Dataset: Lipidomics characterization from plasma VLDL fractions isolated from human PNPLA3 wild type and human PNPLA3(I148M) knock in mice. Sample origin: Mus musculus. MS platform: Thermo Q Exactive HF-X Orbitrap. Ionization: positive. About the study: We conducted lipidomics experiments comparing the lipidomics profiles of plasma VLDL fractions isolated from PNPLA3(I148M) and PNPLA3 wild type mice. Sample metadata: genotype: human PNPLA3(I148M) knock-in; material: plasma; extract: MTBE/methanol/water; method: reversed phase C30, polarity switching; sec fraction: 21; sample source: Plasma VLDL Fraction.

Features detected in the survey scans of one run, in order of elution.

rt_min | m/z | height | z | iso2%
23.59 | 551.241 | 3.4e5 | - | -
23.59 | 659.605 | 2.8e5 | - | -
23.59 | 286.238 | 2.0e5 | - | -
23.59 | 283.187 | 1.8e5 | - | -
23.59 | 341.193 | 1.7e5 | - | -
23.61 | 335.978 | 1.5e5 | - | -
23.61 | 320.147 | 1.4e5 | - | -
23.61 | 222.171 | 1.3e5 | - | -
23.62 | 272.155 | 3.6e5 | - | -
23.62 | 251.125 | 1.7e5 | - | -
23.62 | 830.710 | 1.7e5 | - | -
23.62 | 407.335 | 1.4e5 | - | -
23.64 | 658.511 | 2.0e5 | - | -
23.64 | 994.071 | 2.0e5 | - | -
23.64 | 229.105 | 1.8e5 | - | -
23.64 | 264.181 | 1.2e5 | - | -
23.64 | 250.130 | 1.1e5 | - | -
23.65 | 283.080 | 3.4e5 | - | -
23.65 | 293.209 | 1.5e5 | - | -
23.65 | 339.214 | 1.5e5 | - | -
23.67 | 875.756 | 1.8e5 | - | -
23.67 | 281.234 | 1.7e5 | - | -
23.68 | 369.351 | 4.4e5 | - | -
23.68 | 936.896 | 2.8e5 | 1 | -
23.68 | 340.332 | 1.9e5 | - | -
23.68 | 1049.131 | 1.7e5 | - | -
23.68 | 475.394 | 1.6e5 | - | -
23.70 | 243.170 | 1.2e5 | - | -
23.70 | 354.285 | 1.1e5 | - | -
23.71 | 276.157 | 1.9e5 | - | -
23.71 | 440.314 | 1.7e5 | - | -
23.71 | 218.108 | 1.7e5 | - | -
23.71 | 937.006 | 1.5e5 | - | -
23.71 | 249.096 | 1.5e5 | - | -
23.71 | 496.385 | 1.4e5 | - | -
23.71 | 286.134 | 1.4e5 | - | -
23.71 | 378.321 | 1.4e5 | - | -
23.73 | 341.193 | 1.7e5 | - | -
23.73 | 420.332 | 1.6e5 | - | -
23.73 | 252.109 | 1.3e5 | - | -
23.73 | 925.857 | 1.3e5 | - | -
23.74 | 791.690 | 1.3e5 | - | -
23.74 | 224.150 | 1.2e5 | - | -
23.75 | 438.228 | 2.8e5 | - | -
23.75 | 669.629 | 2.0e5 | - | -
23.75 | 339.250 | 1.5e5 | - | -
23.75 | 228.146 | 1.4e5 | - | -
23.77 | 350.266 | 4.0e5 | - | -
23.77 | 341.112 | 2.4e5 | - | -
23.77 | 483.272 | 2.2e5 | - | -
23.77 | 278.160 | 1.8e5 | - | -
23.77 | 537.506 | 1.3e5 | - | -
23.77 | 353.230 | 1.3e5 | - | -
23.77 | 230.175 | 1.1e5 | - | -
23.78 | 213.196 | 5.0e5 | - | -
23.78 | 922.909 | 2.5e5 | - | -
23.78 | 740.578 | 2.5e5 | - | -
23.78 | 735.639 | 1.6e5 | - | -
23.78 | 225.207 | 1.6e5 | - | -
23.78 | 357.152 | 1.4e5 | - | -
23.78 | 706.642 | 1.3e5 | - | -
23.80 | 294.155 | 1.9e5 | - | -
23.80 | 229.105 | 1.8e5 | - | -
23.80 | 257.136 | 1.8e5 | - | -
23.80 | 254.161 | 1.5e5 | - | -
23.80 | 293.197 | 1.5e5 | - | -
23.81 | 1127.125 | 2.3e5 | - | -
23.81 | 235.192 | 1.6e5 | - | -
23.81 | 291.254 | 1.6e5 | - | -
23.81 | 364.305 | 1.4e5 | - | -
23.81 | 674.620 | 1.2e5 | - | -
23.83 | 337.105 | 3.6e5 | - | -
23.83 | 264.181 | 1.3e5 | - | -
23.83 | 277.165 | 1.3e5 | - | -
23.84 | 278.269 | 1.6e5 | - | -
23.84 | 325.260 | 1.5e5 | - | -
23.86 | 1155.156 | 1.8e5 | - | -
23.86 | 222.171 | 1.8e5 | - | -
23.86 | 242.125 | 1.7e5 | - | -
23.86 | 335.219 | 1.7e5 | - | -
23.86 | 571.462 | 1.6e5 | - | -
23.87 | 321.264 | 1.9e5 | - | -
23.87 | 261.196 | 1.5e5 | - | -
23.87 | 271.176 | 1.4e5 | - | -
23.89 | 249.133 | 1.9e5 | - | -
23.89 | 1022.103 | 1.6e5 | - | -
23.89 | 509.475 | 1.2e5 | - | -
23.90 | 542.427 | 2.0e5 | - | -
23.90 | 304.121 | 2.0e5 | - | -
23.90 | 549.538 | 1.9e5 | - | -
23.90 | 600.468 | 1.8e5 | - | -
23.90 | 384.347 | 1.6e5 | - | -
23.90 | 217.120 | 1.6e5 | - | -
23.90 | 281.234 | 1.5e5 | - | -
23.90 | 307.188 | 1.5e5 | - | -
23.90 | 299.219 | 1.4e5 | - | -
23.90 | 266.223 | 1.4e5 | - | -
23.90 | 232.165 | 1.2e5 | - | -
23.90 | 224.159 | 1.1e5 | - | -
23.91 | 717.614 | 2.9e5 | - | -
